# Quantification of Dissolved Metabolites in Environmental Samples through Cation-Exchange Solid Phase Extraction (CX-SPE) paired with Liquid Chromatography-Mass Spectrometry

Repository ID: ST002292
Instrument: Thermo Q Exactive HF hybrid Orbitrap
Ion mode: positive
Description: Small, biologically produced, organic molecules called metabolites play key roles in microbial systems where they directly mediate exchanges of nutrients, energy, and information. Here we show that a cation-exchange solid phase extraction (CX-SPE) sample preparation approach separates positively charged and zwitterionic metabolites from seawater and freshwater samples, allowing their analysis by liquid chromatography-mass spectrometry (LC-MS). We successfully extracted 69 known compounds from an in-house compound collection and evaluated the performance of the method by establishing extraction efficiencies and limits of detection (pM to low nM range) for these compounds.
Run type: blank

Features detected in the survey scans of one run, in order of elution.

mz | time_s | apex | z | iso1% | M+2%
304.176 | 293 | 1.5e4 | - | - | -
156.138 | 293 | 1.4e4 | - | - | -
329.170 | 293 | 1.4e4 | - | - | -
484.177 | 294 | 7.0e4 | - | - | -
484.057 | 294 | 2.9e4 | - | - | -
233.915 | 294 | 2.5e4 | - | - | -
235.913 | 294 | 1.9e4 | - | - | -
445.666 | 294 | 1.9e4 | - | - | -
182.118 | 294 | 1.8e4 | - | - | -
164.118 | 294 | 1.8e4 | - | - | -
104.107 | 294 | 1.6e4 | - | - | -
82.066 | 294 | 1.5e4 | - | - | -
167.118 | 294 | 1.4e4 | - | - | -
134.118 | 295 | 3.2e4 | - | - | -
397.398 | 295 | 2.6e4 | - | - | -
216.032 | 295 | 2.0e4 | - | - | -
151.032 | 295 | 2.0e4 | - | - | -
226.211 | 295 | 1.7e4 | - | - | -
434.039 | 295 | 1.6e4 | - | - | -
354.336 | 296 | 3.0e4 | - | - | -
464.992 | 296 | 2.1e4 | - | - | -
416.214 | 296 | 2.0e4 | - | - | -
708.511 | 296 | 2.0e4 | - | - | -
85.051 | 296 | 2.0e4 | - | - | -
141.047 | 297 | 1.2e5 | - | - | -
96.056 | 297 | 5.4e4 | - | - | -
148.112 | 297 | 2.8e4 | - | - | -
144.081 | 297 | 2.7e4 | - | - | -
149.060 | 297 | 2.6e4 | - | - | -
536.165 | 297 | 2.0e4 | - | - | -
170.096 | 297 | 1.7e4 | - | - | -
410.374 | 297 | 1.7e4 | - | - | -
275.094 | 297 | 1.5e4 | - | - | -
216.066 | 297 | 1.4e4 | - | - | -
272.092 | 298 | 4.3e4 | - | - | -
120.056 | 298 | 3.0e4 | - | - | -
268.104 | 298 | 2.5e4 | - | - | -
97.051 | 298 | 2.2e4 | - | - | -
245.095 | 298 | 1.9e4 | - | - | -
158.118 | 298 | 1.8e4 | - | - | -
127.061 | 298 | 1.3e4 | - | - | -
318.300 | 299 | 2.5e4 | - | - | -
297.192 | 299 | 2.4e4 | - | - | -
220.169 | 299 | 2.4e4 | - | - | -
82.053 | 299 | 2.2e4 | - | - | -
95.050 | 299 | 2.0e4 | - | - | -
108.045 | 299 | 1.8e4 | - | - | -
164.093 | 299 | 1.5e4 | - | - | -
164.107 | 300 | 2.0e4 | - | - | -
82.049 | 300 | 1.8e4 | - | - | -
316.175 | 301 | 2.0e4 | - | - | -
105.045 | 302 | 1.2e5 | - | - | -
339.264 | 302 | 3.1e4 | - | - | -
207.124 | 302 | 3.0e4 | - | - | -
67.030 | 302 | 2.4e4 | - | - | -
406.056 | 302 | 2.4e4 | - | - | -
421.233 | 302 | 2.0e4 | - | - | -
354.051 | 302 | 1.8e4 | - | - | -
261.160 | 302 | 1.6e4 | - | - | -
97.042 | 302 | 3.7e4 | - | - | -
345.180 | 302 | 2.2e4 | - | - | -
412.992 | 302 | 1.7e4 | - | - | -
163.086 | 302 | 1.6e4 | - | - | -
130.061 | 302 | 1.6e4 | - | - | -
153.066 | 302 | 1.5e4 | - | - | -
119.086 | 302 | 1.4e4 | - | - | -
122.060 | 303 | 2.4e4 | - | - | -
279.159 | 303 | 2.3e4 | - | - | -
581.122 | 303 | 2.1e4 | - | - | -
216.032 | 303 | 2.1e4 | - | - | -
422.202 | 303 | 1.8e4 | - | - | -
240.142 | 303 | 1.7e4 | - | - | -
397.398 | 303 | 1.7e4 | - | - | -
404.077 | 304 | 6.3e4 | - | - | -
132.056 | 304 | 2.6e4 | - | - | -
108.081 | 304 | 2.4e4 | - | - | -
89.060 | 304 | 2.2e4 | - | - | -
225.123 | 304 | 1.8e4 | - | - | -
131.081 | 304 | 1.6e4 | - | - | -
150.091 | 304 | 1.6e4 | - | - | -
136.062 | 305 | 1.2e5 | - | - | -
358.233 | 305 | 2.8e4 | - | - | -
302.138 | 305 | 2.1e4 | - | - | -
281.149 | 305 | 2.0e4 | - | - | -
149.060 | 305 | 1.8e4 | - | - | -
219.047 | 305 | 1.7e4 | - | - | -
420.005 | 306 | 2.9e4 | - | - | -
298.176 | 306 | 2.7e4 | - | - | -
181.112 | 306 | 2.3e4 | - | - | -
117.102 | 306 | 1.8e4 | - | - | -
382.109 | 307 | 2.6e4 | - | - | -
252.137 | 307 | 2.4e4 | - | - | -
591.403 | 307 | 1.9e4 | - | - | -
616.122 | 307 | 1.7e4 | - | - | -
121.076 | 307 | 1.7e4 | - | - | -
504.983 | 307 | 1.7e4 | - | - | -
226.107 | 308 | 2.3e4 | - | - | -
193.159 | 308 | 1.6e4 | - | - | -
283.165 | 308 | 1.4e4 | - | - | -
489.010 | 309 | 5.7e4 | - | - | -
